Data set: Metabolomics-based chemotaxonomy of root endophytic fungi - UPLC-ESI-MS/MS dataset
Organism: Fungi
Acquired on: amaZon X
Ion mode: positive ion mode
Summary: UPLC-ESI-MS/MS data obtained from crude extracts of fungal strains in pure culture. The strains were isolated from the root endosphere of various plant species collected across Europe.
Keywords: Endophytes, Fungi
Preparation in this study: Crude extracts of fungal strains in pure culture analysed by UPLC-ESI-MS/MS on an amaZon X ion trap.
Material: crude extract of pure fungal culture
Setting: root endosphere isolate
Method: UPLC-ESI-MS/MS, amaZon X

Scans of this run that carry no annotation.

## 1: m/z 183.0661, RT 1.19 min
163.1157|100 / 149.0098|72 / 146.9592|57 / 125.1430|43 / 163.8967|36 / 135.0157|30 / 123.1031|29 / 139.0754|26 / 139.9281|26 / 109.0113|20 / 165.1758|20 / 164.1259|20 / 133.0842|14 / 111.0835|10 / 116.9890|9 / 159.8609|6

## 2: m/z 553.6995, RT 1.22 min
387.9677|100 / 387.0154|55 / 385.9949|34 / 388.9281|16 / 343.9459|8 / 221.9322|8 / 537.1873|7 / 491.1394|6 / 371.8929|6 / 369.8940|5 / 472.8564|5 / 372.1339|5 / 510.9721|4 / 452.9670|4 / 373.0732|4 / 518.0663|4 / 489.0154|4 / 507.7029|4 / 490.0998|4 / 383.9905|4 / 253.8658|4 / 467.1189|4 / 517.7417|4 / 516.0986|4 / 527.2145|3 / 452.3058|3 / 535.8680|3 / 370.1978|3

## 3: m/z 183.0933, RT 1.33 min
163.1133|100 / 165.0692|52 / 135.0019|24 / 117.1122|21 / 153.1467|19 / 139.0978|18 / 170.0291|17 / 147.0529|15 / 145.0219|13 / 123.0369|13 / 121.0878|12 / 164.1462|7 / 139.9283|6 / 125.0519|4 / 107.0512|4

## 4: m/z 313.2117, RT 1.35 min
267.1701|100 / 295.0704|96 / 257.2892|68 / 297.1252|61 / 296.2051|59 / 109.1019|58 / 137.0235|57 / 227.1284|56 / 293.9832|50 / 300.1080|44 / 107.0868|43 / 293.2505|41 / 133.1068|40 / 277.1900|37 / 294.2430|36 / 276.8511|35 / 287.8662|34 / 199.1417|31 / 189.0755|30 / 275.1181|29 / 123.1404|28 / 306.7413|28 / 239.0511|27 / 159.2033|26 / 171.1721|26 / 235.0601|24 / 266.0173|23 / 298.1722|23

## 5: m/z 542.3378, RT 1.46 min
524.0986|100 / 480.0495|66 / 481.0817|53 / 455.0590|44 / 506.0848|33 / 525.0907|29 / 499.0934|25 / 498.0711|23 / 454.0190|11 / 507.0611|10 / 298.0224|5 / 282.0471|5 / 526.0837|5 / 497.0742|4 / 479.0485|4 / 456.1056|3 / 505.6021|3 / 463.0420|3 / 523.0369|3

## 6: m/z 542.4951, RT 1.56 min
524.0757|100 / 480.0776|91 / 481.0861|43 / 455.0860|40 / 506.0685|32 / 498.0802|28 / 525.0833|28 / 499.0493|28 / 454.0684|15 / 507.0486|12 / 526.0571|8 / 500.0730|6 / 456.1222|6 / 297.9638|6 / 523.0777|4 / 481.9906|3 / 462.0818|3 / 298.9874|3 / 437.0710|3 / 524.3999|3

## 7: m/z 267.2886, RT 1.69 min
249.0665|100 / 247.1119|96 / 225.0215|91 / 223.0050|36 / 221.0461|25 / 251.0078|22 / 205.0872|22 / 123.0723|20 / 189.0654|18 / 191.1644|13 / 248.0262|12 / 241.0144|11 / 197.2095|11 / 185.0529|10 / 219.0534|10 / 125.0143|9 / 223.9753|9 / 248.7427|8 / 107.0836|8 / 238.0738|7 / 152.9940|7 / 135.0218|7 / 149.0735|7 / 248.1840|7 / 145.0843|6 / 115.1470|6 / 180.8970|5 / 137.0214|5

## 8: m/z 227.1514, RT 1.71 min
209.0757|100 / 191.0657|58 / 147.0555|26 / 149.0980|17 / 183.0737|15 / 167.0942|9 / 163.0722|9 / 131.1270|8 / 173.1401|7 / 165.0901|6 / 145.0808|5 / 133.0493|3 / 121.1318|3 / 181.0229|3 / 115.0547|3

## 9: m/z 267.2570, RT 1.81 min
225.0812|100 / 247.2762|98 / 249.0385|62 / 229.9594|44 / 248.1827|35 / 123.1474|32 / 231.0437|30 / 234.9594|24 / 219.0216|24 / 209.0594|22 / 167.0874|18 / 151.1155|17 / 168.0702|15 / 195.0212|15 / 164.2092|13 / 202.1780|13 / 207.1284|13 / 121.0141|12 / 109.0057|11 / 163.1779|10 / 149.0842|10 / 224.2085|10 / 174.8962|8 / 255.8345|8 / 133.0841|8 / 244.9591|8 / 188.8341|8 / 128.9284|7

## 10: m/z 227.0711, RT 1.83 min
209.0672|100 / 191.1019|39 / 183.0263|15 / 149.1178|15 / 147.0097|13 / 173.0629|8 / 145.0316|6 / 207.0701|5 / 163.1719|5 / 107.0935|5 / 121.1394|4 / 131.0539|4 / 105.1057|3 / 208.0588|3

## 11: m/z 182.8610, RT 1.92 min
163.0829|100 / 153.1007|67 / 159.9494|26 / 165.2089|20 / 141.9280|17 / 123.1312|17 / 132.9905|16 / 135.0532|14 / 144.8756|12 / 117.1158|12 / 146.9894|9

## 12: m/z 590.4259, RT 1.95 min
553.0292|100 / 553.8719|95 / 409.0739|79 / 334.0275|76 / 570.9609|74 / 543.7861|71 / 563.5421|70 / 528.1281|68 / 572.5807|64 / 527.0918|61 / 558.8690|56 / 527.2986|55 / 562.8865|53 / 518.1377|52 / 345.9025|51 / 573.0568|51 / 547.0706|51 / 482.0840|49 / 334.8926|48 / 533.7506|48 / 554.1793|47 / 406.8713|46 / 474.0241|46 / 571.8628|46 / 528.9274|45 / 368.6976|45 / 491.0213|44 / 332.9530|44
